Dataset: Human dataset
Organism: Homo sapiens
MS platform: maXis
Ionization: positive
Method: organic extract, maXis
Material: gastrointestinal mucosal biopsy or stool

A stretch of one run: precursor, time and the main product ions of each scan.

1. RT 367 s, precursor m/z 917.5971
142.0257 | 33; 155.0096 | 68; 198.0539 | 57; 216.0633 | 61; 265.2498 | 44; 266.2832 | 135; 284.2940 | 103; 285.2968 | 46; 308.2934 | 62; 339.2885 | 987; 340.2907 | 246; 341.2969 | 50; 364.2580 | 38; 419.2543 | 77; 420.2872 | 139; 438.2961 | 646; 439.2999 | 149; 462.2962 | 263; 463.3001 | 43; 480.3070 | 1000; 481.3106 | 239; 482.3586 | 49

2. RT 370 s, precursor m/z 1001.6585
104.1077 | 177; 184.0731 | 182; 240.0973 | 33; 480.3434 | 812; 481.3463 | 188; 482.3516 | 59; 504.3456 | 66; 522.3544 | 1000; 523.3573 | 292; 524.3589 | 50

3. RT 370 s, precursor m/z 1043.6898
104.1063 | 128; 184.0715 | 255; 504.3378 | 57; 522.3498 | 1000; 523.3514 | 302; 524.3530 | 45; 1043.6887 | 167

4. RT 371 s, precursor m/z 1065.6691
104.1063 | 375; 105.1097 | 20; 184.0709 | 40; 485.2559 | 344; 486.2601 | 114; 487.2625 | 21; 522.3473 | 151; 523.3491 | 32; 536.3637 | 47; 541.3165 | 33; 544.3289 | 1000; 545.3321 | 317; 546.3340 | 57; 1062.6625 | 26; 1065.6689 | 148

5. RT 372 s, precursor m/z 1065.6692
104.1061 | 364; 105.1080 | 22; 184.0711 | 66; 485.2558 | 367; 486.2586 | 151; 522.3465 | 138; 523.3489 | 32; 536.3645 | 40; 544.3282 | 1000; 545.3307 | 281; 546.3365 | 55; 1065.6691 | 119

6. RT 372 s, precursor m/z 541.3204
104.1062 | 323; 121.0998 | 26; 146.9793 | 210; 162.9430 | 22; 184.0699 | 60; 240.0952 | 26; 334.9540 | 20; 339.2114 | 24; 339.2834 | 219; 441.2271 | 35; 445.1919 | 28; 475.2057 | 40; 485.2566 | 1000; 486.2592 | 105; 504.2628 | 26; 504.3339 | 73; 505.3423 | 29; 511.7801 | 24; 541.3234 | 21

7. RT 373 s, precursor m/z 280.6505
95.0825 | 128; 97.0726 | 105; 104.1061 | 314; 112.9896 | 208; 118.9190 | 429; 124.9974 | 409; 130.9984 | 109; 136.9288 | 344; 139.0300 | 123; 149.0268 | 96; 154.9390 | 224; 156.8865 | 95; 162.9444 | 351; 163.0101 | 132; 163.9497 | 160; 166.0615 | 103; 180.9536 | 311; 184.0700 | 1000; 185.0729 | 124; 193.9552 | 102; 210.9655 | 151; 228.9738 | 263

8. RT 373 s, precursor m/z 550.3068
104.1074 | 384; 124.9985 | 136; 184.0701 | 1000; 211.0317 | 112; 220.0327 | 199; 239.0520 | 103; 240.0945 | 136; 251.9407 | 106; 272.9966 | 142; 282.0053 | 186; 330.0182 | 84; 461.1659 | 83; 504.3308 | 428; 506.3414 | 101; 509.2525 | 89; 509.2596 | 101; 519.2345 | 122; 520.2361 | 99; 522.2418 | 186; 522.3494 | 191; 523.2365 | 84; 523.3543 | 148

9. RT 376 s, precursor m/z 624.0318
393.9691 | 30; 413.9757 | 25; 455.9843 | 35; 475.9922 | 26; 477.9875 | 49; 540.0045 | 130; 558.0157 | 43; 622.0286 | 1000; 624.0321 | 29

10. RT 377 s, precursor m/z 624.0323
331.9521 | 23; 393.9695 | 31; 413.9760 | 21; 455.9859 | 27; 475.9911 | 31; 477.9869 | 47; 540.0041 | 135; 558.0149 | 45; 622.0288 | 1000; 624.0322 | 24

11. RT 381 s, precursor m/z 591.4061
104.1067 | 170; 175.0637 | 49; 180.9563 | 52; 184.0741 | 174; 226.9857 | 64; 231.0768 | 88; 240.1165 | 48; 268.0013 | 99; 268.9996 | 53; 269.1235 | 53; 284.0025 | 80; 336.4012 | 49; 339.2838 | 57; 342.1053 | 48; 347.2866 | 54; 354.0723 | 50; 363.2546 | 49; 404.1937 | 56; 412.1450 | 49; 419.0337 | 50; 449.2931 | 54; 591.4044 | 1000

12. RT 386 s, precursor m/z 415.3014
110.0688 | 96; 111.0846 | 85; 119.0857 | 191; 130.0936 | 94; 131.9769 | 102; 137.0927 | 79; 141.0943 | 101; 159.9760 | 80; 189.0151 | 74; 208.0118 | 74; 209.2004 | 80; 222.0121 | 81; 229.0213 | 110; 244.1219 | 76; 247.8491 | 88; 255.0304 | 79; 256.0981 | 84; 266.0574 | 81; 267.3136 | 77; 273.1199 | 76; 337.3535 | 76; 415.3035 | 1000

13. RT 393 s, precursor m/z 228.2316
83.0806 | 52; 100.9350 | 94; 107.9530 | 65; 109.0679 | 56; 114.0910 | 102; 114.9750 | 56; 117.9329 | 52; 128.9910 | 62; 141.9586 | 64; 141.9786 | 53; 145.9290 | 94; 153.9521 | 52; 163.9395 | 131; 164.9073 | 54; 165.0973 | 86; 174.9006 | 55; 185.0975 | 56; 186.1890 | 57; 191.1086 | 59; 192.0027 | 57; 203.8841 | 70; 228.2306 | 1000

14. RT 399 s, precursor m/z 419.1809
95.0870 | 53; 114.1113 | 54; 123.1132 | 100; 127.0412 | 52; 128.9617 | 54; 149.0201 | 53; 151.1474 | 55; 154.9429 | 64; 155.0127 | 131; 159.0081 | 54; 171.0633 | 71; 181.0553 | 54; 191.1801 | 51; 228.9786 | 59; 245.2280 | 53; 263.2327 | 83; 285.1076 | 59; 285.2216 | 53; 321.2063 | 60; 369.0351 | 57; 382.0934 | 52; 419.1806 | 1000

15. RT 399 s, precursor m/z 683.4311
133.0867 | 32; 147.1190 | 30; 156.0755 | 27; 184.0711 | 73; 184.1100 | 27; 185.0760 | 31; 204.0744 | 29; 207.1784 | 32; 248.2089 | 27; 285.9598 | 57; 312.9572 | 40; 313.2724 | 26; 315.8566 | 28; 341.3007 | 27; 342.2966 | 27; 386.3403 | 27; 405.3575 | 26; 419.1804 | 38; 501.3023 | 26; 546.5117 | 28; 622.0227 | 38; 683.4325 | 1000

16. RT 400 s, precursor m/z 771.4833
113.0965 | 25; 135.0799 | 27; 184.0723 | 28; 191.1087 | 33; 222.1187 | 29; 236.9760 | 27; 243.1260 | 25; 278.9586 | 26; 294.9717 | 25; 339.1558 | 27; 351.1147 | 29; 406.1063 | 26; 472.0050 | 25; 519.5115 | 28; 562.2791 | 24; 597.3835 | 26; 604.1948 | 28; 684.5971 | 24; 690.9412 | 28; 729.7386 | 26; 762.9488 | 29; 771.4830 | 1000

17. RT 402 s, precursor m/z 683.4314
104.1110 | 20; 124.0922 | 18; 131.0718 | 21; 133.0828 | 29; 142.1255 | 26; 179.1187 | 23; 184.0726 | 48; 201.1263 | 22; 298.0556 | 21; 309.1836 | 19; 312.1932 | 20; 315.9872 | 23; 318.0151 | 18; 337.8757 | 20; 341.3034 | 26; 378.2718 | 23; 439.3825 | 26; 471.5041 | 20; 597.3195 | 19; 622.0228 | 34; 630.1132 | 19; 683.4314 | 1000

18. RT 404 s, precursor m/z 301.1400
118.9202 | 99; 121.0116 | 66; 123.0845 | 51; 136.9307 | 530; 140.9230 | 68; 147.1214 | 51; 154.9436 | 229; 158.1912 | 71; 159.1934 | 126; 172.9507 | 61; 180.9580 | 75; 186.2212 | 122; 187.2270 | 80; 190.9585 | 58; 192.9583 | 157; 210.9681 | 140; 228.9791 | 103; 245.0110 | 50; 246.9899 | 57; 298.3437 | 180; 299.3489 | 1000; 301.1440 | 71

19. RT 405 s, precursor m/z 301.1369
98.9758 | 105; 104.1068 | 112; 112.9921 | 94; 118.9198 | 103; 125.0006 | 147; 133.1025 | 82; 136.9320 | 143; 137.0887 | 116; 149.1300 | 82; 154.9376 | 96; 158.1925 | 226; 162.9404 | 106; 172.9495 | 121; 180.9542 | 132; 184.0718 | 115; 186.2169 | 108; 187.2207 | 91; 188.2252 | 94; 198.9678 | 104; 298.3439 | 351; 299.3443 | 1000; 301.1370 | 184

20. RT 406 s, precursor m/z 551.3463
104.1063 | 114; 184.0710 | 174; 240.0948 | 46; 258.0021 | 20; 281.9995 | 61; 287.1401 | 27; 314.0284 | 19; 341.3002 | 24; 353.9717 | 23; 380.6642 | 21; 425.2138 | 20; 447.2782 | 31; 465.2409 | 64; 489.2824 | 23; 506.3526 | 125; 507.3549 | 47; 522.2500 | 20; 524.2548 | 42; 524.3608 | 36; 526.2476 | 20; 539.2512 | 21; 551.3468 | 1000

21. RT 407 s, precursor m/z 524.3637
104.1059 | 222; 124.9980 | 84; 184.0713 | 1000; 185.0735 | 63; 258.1046 | 29; 341.2978 | 46; 506.3494 | 45; 524.3619 | 224

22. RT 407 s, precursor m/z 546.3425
104.1054 | 323; 105.1085 | 25; 133.0836 | 33; 146.9788 | 215; 184.0692 | 22; 240.0925 | 21; 247.2008 | 35; 291.2256 | 54; 341.2974 | 195; 342.3004 | 38; 443.2446 | 35; 487.2698 | 1000; 488.2723 | 285; 489.2735 | 55; 506.3484 | 28; 546.3401 | 177

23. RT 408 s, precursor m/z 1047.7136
104.1054 | 120; 184.0699 | 228; 506.3500 | 51; 524.3607 | 1000; 525.3640 | 297; 526.3666 | 42; 1047.7126 | 123

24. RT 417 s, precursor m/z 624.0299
393.9689 | 25; 413.9754 | 21; 455.9854 | 27; 475.9913 | 27; 477.9883 | 47; 540.0040 | 113; 541.0067 | 21; 558.0148 | 37; 622.0286 | 1000; 624.0316 | 20

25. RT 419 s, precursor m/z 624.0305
393.9690 | 27; 413.9757 | 22; 415.9708 | 21; 455.9855 | 26; 475.9907 | 28; 477.9879 | 53; 540.0049 | 131; 541.0071 | 21; 558.0137 | 43; 622.0286 | 1000; 624.0310 | 24

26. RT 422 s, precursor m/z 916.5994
119.0864 | 23; 155.0108 | 43; 184.0720 | 48; 220.8143 | 26; 294.3150 | 283; 295.3170 | 63; 312.3243 | 203; 392.2933 | 41; 397.2505 | 25; 423.2898 | 47; 448.3167 | 143; 450.3094 | 24; 452.3490 | 25; 466.3274 | 1000; 466.4024 | 23; 467.3311 | 182; 468.3339 | 23; 508.1080 | 27; 561.5961 | 26; 609.5374 | 27; 635.6743 | 24; 766.3954 | 27

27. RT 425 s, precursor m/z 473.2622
123.0807 | 122; 134.9825 | 172; 161.1044 | 115; 175.0127 | 124; 176.9943 | 120; 182.0383 | 184; 183.1772 | 120; 183.9636 | 122; 209.0127 | 308; 211.0330 | 115; 216.0257 | 117; 220.9445 | 117; 242.2034 | 124; 263.1668 | 132; 268.9412 | 119; 271.9879 | 115; 278.7397 | 134; 324.6929 | 124; 339.2889 | 622; 441.2319 | 153; 442.2346 | 122; 473.2607 | 1000

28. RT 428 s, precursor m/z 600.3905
104.1046 | 200; 124.9990 | 61; 149.1272 | 91; 154.1004 | 40; 166.0610 | 41; 184.0703 | 1000; 185.0747 | 102; 245.0573 | 39; 247.2330 | 98; 258.1036 | 68; 265.2507 | 125; 267.2578 | 55; 283.2607 | 79; 284.2583 | 46; 301.1380 | 188; 325.0284 | 46; 417.3345 | 58; 485.1125 | 46; 486.1156 | 73; 541.1672 | 57; 582.3835 | 42; 600.3902 | 175

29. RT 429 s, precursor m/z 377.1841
95.0846 | 103; 149.1318 | 129; 158.0835 | 123; 168.1069 | 148; 170.9590 | 117; 176.0197 | 130; 195.1389 | 101; 207.1298 | 104; 218.1316 | 115; 252.1816 | 115; 262.9669 | 115; 279.9423 | 101; 280.1285 | 106; 287.8360 | 113; 305.2016 | 122; 319.2926 | 106; 330.2466 | 106; 331.2555 | 118; 332.2653 | 103; 339.2206 | 146; 375.2458 | 492; 377.1835 | 1000

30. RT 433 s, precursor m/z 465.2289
133.0655 | 59; 143.9898 | 28; 150.0632 | 29; 155.0081 | 29; 161.0953 | 26; 177.0128 | 33; 198.0543 | 28; 227.9628 | 28; 292.2835 | 35; 294.3101 | 306; 295.3169 | 36; 309.1201 | 81; 312.3210 | 43; 347.1817 | 29; 392.2835 | 34; 393.2928 | 42; 395.2426 | 26; 409.0901 | 27; 409.1701 | 104; 427.1846 | 28; 463.2961 | 69; 465.2293 | 1000

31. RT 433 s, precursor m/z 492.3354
97.0991 | 33; 118.0846 | 34; 145.0987 | 33; 155.0066 | 49; 173.0250 | 35; 184.0693 | 54; 320.3250 | 1000; 320.3741 | 95; 321.2338 | 43; 321.3278 | 265; 322.3366 | 51; 331.1313 | 59; 337.2011 | 57; 338.3359 | 328; 339.3381 | 137; 355.2090 | 36; 388.1842 | 44; 413.3138 | 53; 414.3108 | 39; 418.3006 | 108; 474.3297 | 79; 492.3333 | 100

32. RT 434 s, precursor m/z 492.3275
98.9821 | 50; 109.0993 | 48; 135.1140 | 43; 155.0061 | 67; 173.0170 | 37; 175.0067 | 40; 222.2095 | 29; 320.3198 | 1000; 321.3242 | 213; 322.3270 | 45; 332.1271 | 62; 333.3075 | 35; 338.3295 | 294; 339.3341 | 95; 413.3087 | 45; 414.3164 | 37; 418.2886 | 52; 433.1992 | 39; 474.3182 | 80; 475.2302 | 30; 475.3259 | 35; 492.3251 | 116

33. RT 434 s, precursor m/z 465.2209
112.9917 | 56; 139.1370 | 65; 165.0156 | 59; 165.0773 | 69; 192.9040 | 83; 214.9570 | 69; 253.0500 | 68; 253.1373 | 62; 294.3047 | 356; 295.3083 | 98; 309.1104 | 120; 312.3152 | 105; 328.0076 | 64; 347.2129 | 63; 347.8057 | 55; 393.2783 | 60; 399.7735 | 56; 404.9648 | 56; 409.1579 | 321; 425.1995 | 57; 463.2862 | 84; 465.2211 | 1000

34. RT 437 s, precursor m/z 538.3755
104.1075 | 96; 119.0822 | 116; 124.9979 | 104; 131.0879 | 69; 160.9831 | 73; 166.0598 | 117; 173.0690 | 126; 174.9846 | 71; 177.1262 | 69; 184.0688 | 1000; 202.9312 | 114; 205.9324 | 71; 239.1004 | 65; 242.0230 | 71; 258.1083 | 74; 322.9705 | 65; 342.1586 | 65; 424.2719 | 72; 457.3427 | 105; 479.3236 | 112; 536.4116 | 85; 538.3753 | 149

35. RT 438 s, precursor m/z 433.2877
88.9496 | 104; 113.0001 | 151; 119.0864 | 92; 133.0707 | 120; 140.8513 | 96; 141.9551 | 108; 169.0261 | 176; 178.9806 | 104; 197.9993 | 98; 209.0856 | 107; 211.9986 | 95; 219.2340 | 120; 229.1382 | 96; 245.0454 | 101; 264.9822 | 93; 295.8773 | 93; 336.9851 | 119; 391.1918 | 161; 395.8811 | 93; 409.2029 | 194; 431.2599 | 102; 433.2905 | 1000

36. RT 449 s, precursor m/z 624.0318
393.9697 | 32; 475.9917 | 32; 477.9882 | 58; 540.0041 | 119; 558.0151 | 41; 622.0290 | 1000; 624.0322 | 28

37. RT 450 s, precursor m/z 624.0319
393.9696 | 28; 415.9716 | 20; 455.9848 | 28; 475.9919 | 28; 477.9870 | 53; 540.0048 | 116; 558.0158 | 34; 622.0286 | 1000; 624.0316 | 23

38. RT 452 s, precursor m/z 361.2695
95.0866 | 89; 109.1075 | 86; 112.0504 | 89; 113.0627 | 89; 123.1243 | 81; 125.0951 | 76; 137.9668 | 94; 152.8935 | 81; 161.1220 | 76; 183.0427 | 98; 191.0071 | 83; 198.9840 | 78; 205.1521 | 95; 205.8787 | 91; 211.1456 | 78; 239.1074 | 95; 241.9807 | 102; 246.9533 | 81; 285.2250 | 124; 293.7713 | 78; 342.9074 | 91; 361.2671 | 1000

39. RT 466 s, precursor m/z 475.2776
97.1014 | 96; 114.9048 | 83; 119.0843 | 97; 134.9811 | 421; 139.0759 | 103; 149.0583 | 89; 167.0674 | 92; 176.9883 | 139; 178.0988 | 91; 209.0181 | 142; 245.9300 | 85; 280.9411 | 84; 341.3017 | 642; 342.3059 | 96; 343.3044 | 115; 357.1841 | 92; 381.2941 | 305; 443.9964 | 89; 457.2664 | 89; 458.2618 | 89; 473.3128 | 107; 475.2762 | 1000

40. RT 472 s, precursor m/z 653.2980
184.0724 | 600; 239.0456 | 204; 281.1195 | 272; 337.0266 | 566; 338.0276 | 198; 391.0751 | 240; 393.0828 | 479; 467.0980 | 240; 523.1636 | 564; 524.1681 | 272; 525.1780 | 315; 541.1742 | 181; 579.2234 | 1000; 580.0490 | 172; 580.2292 | 423; 581.2374 | 294; 597.2367 | 383; 598.2318 | 253; 599.2447 | 179; 635.2825 | 570; 636.2830 | 455; 653.2947 | 300

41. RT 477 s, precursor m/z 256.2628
73.1067 | 80; 102.0940 | 62; 111.0763 | 68; 115.9645 | 87; 118.9621 | 70; 128.9505 | 62; 135.9642 | 96; 136.1239 | 59; 141.0707 | 98; 149.1294 | 145; 149.9413 | 65; 156.8880 | 79; 157.9763 | 84; 158.1616 | 81; 166.9842 | 95; 167.9756 | 67; 189.9993 | 134; 215.8858 | 79; 217.0322 | 64; 227.1416 | 70; 231.8694 | 64; 256.2608 | 1000

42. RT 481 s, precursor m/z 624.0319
393.9702 | 30; 413.9755 | 23; 455.9842 | 26; 475.9914 | 29; 477.9878 | 53; 540.0054 | 120; 558.0152 | 42; 622.0291 | 1000; 624.0317 | 25

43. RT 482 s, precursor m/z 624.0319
393.9693 | 24; 413.9752 | 28; 455.9866 | 24; 475.9931 | 34; 477.9880 | 61; 540.0042 | 137; 558.0148 | 45; 622.0289 | 1000; 624.0330 | 25

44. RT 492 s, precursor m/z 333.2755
92.0622 | 131; 97.9750 | 109; 115.0519 | 98; 155.0394 | 84; 157.9387 | 86; 161.1322 | 98; 172.0916 | 118; 184.9058 | 89; 197.0318 | 104; 201.8770 | 96; 202.8781 | 115; 211.1371 | 86; 228.9819 | 106; 235.1438 | 113; 250.8389 | 89; 254.1173 | 83; 274.2250 | 84; 278.9922 | 115; 285.8466 | 104; 288.8702 | 115; 311.1953 | 115; 333.2744 | 1000

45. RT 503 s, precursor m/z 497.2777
135.1170 | 112; 140.0739 | 117; 145.9685 | 116; 159.1200 | 124; 169.0284 | 106; 169.0516 | 106; 172.0185 | 117; 179.1083 | 255; 184.0760 | 210; 209.0396 | 111; 209.1230 | 108; 224.9571 | 108; 238.0626 | 173; 252.0744 | 149; 334.1654 | 162; 336.1777 | 178; 337.1749 | 188; 355.1928 | 138; 358.0900 | 111; 441.2112 | 254; 442.2163 | 209; 497.2733 | 1000

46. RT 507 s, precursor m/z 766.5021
143.0752 | 84; 153.0975 | 103; 164.0037 | 84; 184.0737 | 1000; 189.1301 | 100; 211.0245 | 90; 246.0360 | 118; 265.2510 | 95; 293.2047 | 85; 336.1720 | 118; 337.1869 | 89; 355.1917 | 129; 379.2883 | 177; 407.2733 | 96; 411.2162 | 101; 418.2372 | 93; 478.3227 | 118; 509.2382 | 115; 531.8994 | 99; 628.4835 | 126; 657.8968 | 92; 683.1269 | 88

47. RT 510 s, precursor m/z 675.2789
56.9563 | 26; 124.9929 | 26; 128.0110 | 29; 181.1197 | 28; 184.0720 | 116; 205.1067 | 31; 240.1045 | 27; 254.0634 | 28; 271.0349 | 26; 297.1780 | 30; 306.1471 | 25; 359.2583 | 44; 361.2681 | 26; 367.1947 | 44; 395.2130 | 25; 407.1528 | 46; 409.1720 | 108; 471.1334 | 34; 476.1386 | 26; 497.4028 | 36; 627.2233 | 31; 675.2803 | 1000

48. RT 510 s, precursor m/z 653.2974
147.1133 | 212; 181.0273 | 598; 227.0448 | 219; 229.0604 | 169; 258.0616 | 181; 283.1060 | 266; 285.1219 | 169; 313.1186 | 777; 314.1271 | 202; 337.3048 | 854; 338.3070 | 212; 362.0956 | 167; 367.1663 | 418; 368.1674 | 227; 369.1821 | 854; 370.1860 | 309; 539.1625 | 274; 541.1776 | 208; 597.2347 | 1000; 598.2379 | 167; 599.2416 | 186; 653.2939 | 736

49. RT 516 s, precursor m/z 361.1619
130.9991 | 595; 140.9854 | 607; 142.9971 | 576; 150.9776 | 753; 151.0023 | 607; 152.9932 | 499; 153.9907 | 512; 154.9983 | 760; 163.0028 | 785; 164.9936 | 468; 166.9998 | 958; 170.9919 | 1000; 177.0177 | 455; 183.0298 | 459; 185.0071 | 935; 189.0040 | 493; 191.0309 | 484; 193.0259 | 576; 198.9980 | 509; 211.0220 | 581; 223.0219 | 670; 241.0332 | 472

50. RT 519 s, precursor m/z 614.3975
113.9742 | 136; 166.0061 | 141; 173.9981 | 179; 190.0415 | 134; 224.0522 | 150; 237.0564 | 137; 250.0656 | 142; 252.0865 | 147; 269.0810 | 156; 275.0754 | 283; 277.0861 | 411; 278.0948 | 331; 291.1029 | 168; 295.0992 | 224; 330.1212 | 158; 332.1418 | 337; 333.1511 | 182; 334.1607 | 1000; 335.1626 | 586; 336.1633 | 133; 337.1646 | 181; 352.1749 | 167

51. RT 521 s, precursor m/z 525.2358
104.1078 | 84; 114.0902 | 104; 133.0644 | 59; 142.9587 | 58; 155.0097 | 55; 184.0096 | 56; 184.0715 | 124; 212.9824 | 55; 215.9326 | 55; 222.0864 | 54; 223.0532 | 54; 266.9079 | 54; 331.7658 | 61; 337.0109 | 61; 337.2773 | 60; 341.3063 | 76; 352.8173 | 56; 361.1637 | 55; 370.9167 | 54; 375.0935 | 58; 392.1983 | 65; 525.2369 | 1000

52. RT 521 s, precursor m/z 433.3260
102.9293 | 110; 121.0985 | 124; 124.1211 | 110; 124.9996 | 232; 154.0214 | 106; 161.1310 | 124; 169.0276 | 200; 183.9907 | 110; 188.0110 | 121; 192.1298 | 128; 219.0281 | 133; 239.0862 | 112; 243.0644 | 105; 264.2710 | 105; 299.1724 | 105; 323.9629 | 113; 329.1858 | 121; 330.1711 | 105; 333.1830 | 108; 337.2079 | 117; 349.1826 | 112; 433.3285 | 1000

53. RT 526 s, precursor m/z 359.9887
119.0192 | 128; 159.0824 | 102; 201.0901 | 413; 202.0966 | 261; 215.1447 | 97; 233.1515 | 99; 243.8947 | 106; 255.1762 | 214; 256.1754 | 158; 257.1541 | 505; 257.1924 | 130; 271.1998 | 122; 283.1659 | 139; 285.1442 | 191; 298.1893 | 327; 299.1973 | 600; 311.1659 | 283; 326.1870 | 180; 327.1905 | 156; 337.1950 | 128; 341.2119 | 1000; 342.2127 | 280

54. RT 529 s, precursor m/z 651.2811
147.0808 | 272; 177.0207 | 240; 184.0742 | 244; 203.1390 | 237; 204.1445 | 153; 221.0331 | 167; 227.0469 | 252; 239.0443 | 221; 283.1023 | 249; 389.0544 | 622; 445.1187 | 290; 449.1505 | 155; 521.1428 | 443; 522.1490 | 206; 577.2064 | 1000; 578.2114 | 647; 581.2313 | 179; 595.2163 | 624; 596.2256 | 160; 633.2696 | 649; 634.2767 | 363; 651.2829 | 962

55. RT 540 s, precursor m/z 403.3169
115.9644 | 38; 117.9589 | 84; 126.9652 | 46; 133.9736 | 45; 146.9673 | 38; 155.0094 | 56; 159.9741 | 39; 169.9911 | 37; 171.1402 | 48; 175.0245 | 36; 177.1293 | 48; 179.9819 | 39; 194.9928 | 66; 223.1066 | 42; 242.0798 | 37; 275.9724 | 35; 286.1223 | 51; 310.9445 | 39; 311.9375 | 38; 321.1497 | 54; 358.9896 | 35; 403.3167 | 1000

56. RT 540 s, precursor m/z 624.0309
331.9534 | 22; 393.9696 | 30; 413.9760 | 22; 415.9706 | 22; 455.9874 | 29; 475.9923 | 33; 477.9879 | 51; 540.0048 | 134; 541.0052 | 23; 558.0141 | 43; 622.0291 | 1000; 624.0340 | 21

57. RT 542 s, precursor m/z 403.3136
109.0984 | 73; 117.9574 | 73; 125.9694 | 47; 134.0667 | 47; 137.1010 | 53; 144.9801 | 50; 155.0090 | 83; 155.0382 | 50; 164.8920 | 50; 167.0405 | 51; 172.1398 | 47; 175.1099 | 50; 201.0544 | 50; 228.9139 | 49; 234.1676 | 53; 248.0116 | 52; 284.9277 | 48; 321.1848 | 54; 344.2461 | 48; 401.0800 | 49; 401.2888 | 59; 403.3146 | 1000

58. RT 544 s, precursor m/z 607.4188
109.9811 | 312; 113.9745 | 382; 127.9909 | 624; 129.9699 | 374; 141.9694 | 349; 155.9872 | 310; 159.9792 | 341; 170.0033 | 501; 173.9959 | 497; 184.0162 | 305; 188.0100 | 857; 198.0318 | 506; 202.0257 | 253; 212.0489 | 393; 254.1292 | 290; 310.1566 | 1000; 311.1618 | 494; 327.1543 | 301; 329.1723 | 510; 347.1849 | 470; 351.2232 | 714; 352.2236 | 321

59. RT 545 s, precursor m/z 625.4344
331.9525 | 30; 393.9691 | 41; 413.9745 | 36; 415.9710 | 26; 455.9869 | 33; 475.9920 | 47; 477.9874 | 74; 478.9869 | 20; 540.0044 | 152; 541.0056 | 44; 558.0153 | 63; 622.0278 | 1000; 623.0303 | 348

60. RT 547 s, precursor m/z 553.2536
111.1182 | 61; 119.0821 | 56; 131.0150 | 68; 135.1216 | 73; 188.0131 | 59; 215.1912 | 64; 238.9293 | 62; 274.0933 | 66; 295.1900 | 57; 307.2053 | 61; 308.1850 | 71; 309.1169 | 64; 312.0460 | 57; 331.2139 | 65; 350.0112 | 62; 374.0007 | 69; 419.1863 | 100; 420.1804 | 85; 438.0020 | 66; 440.2305 | 81; 506.3756 | 60; 553.2547 | 1000

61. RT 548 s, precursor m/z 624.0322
331.9534 | 25; 393.9698 | 36; 413.9767 | 29; 455.9858 | 30; 475.9922 | 31; 477.9868 | 64; 540.0055 | 141; 558.0154 | 38; 622.0291 | 1000; 624.0313 | 26

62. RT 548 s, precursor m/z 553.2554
135.0547 | 78; 166.0636 | 88; 173.0970 | 90; 189.1273 | 79; 213.2247 | 98; 238.1711 | 110; 241.0757 | 88; 243.2100 | 83; 249.2171 | 79; 283.9477 | 86; 313.2050 | 114; 333.1720 | 87; 349.2420 | 86; 358.0148 | 91; 385.8603 | 80; 403.3515 | 84; 405.2859 | 79; 419.1855 | 165; 431.6690 | 84; 548.4844 | 84; 551.3624 | 82; 553.2526 | 1000

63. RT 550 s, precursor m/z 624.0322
393.9699 | 44; 413.9755 | 21; 415.9724 | 27; 455.9860 | 36; 475.9912 | 32; 477.9887 | 56; 540.0052 | 141; 541.0068 | 23; 558.0161 | 42; 622.0287 | 1000; 624.0324 | 28
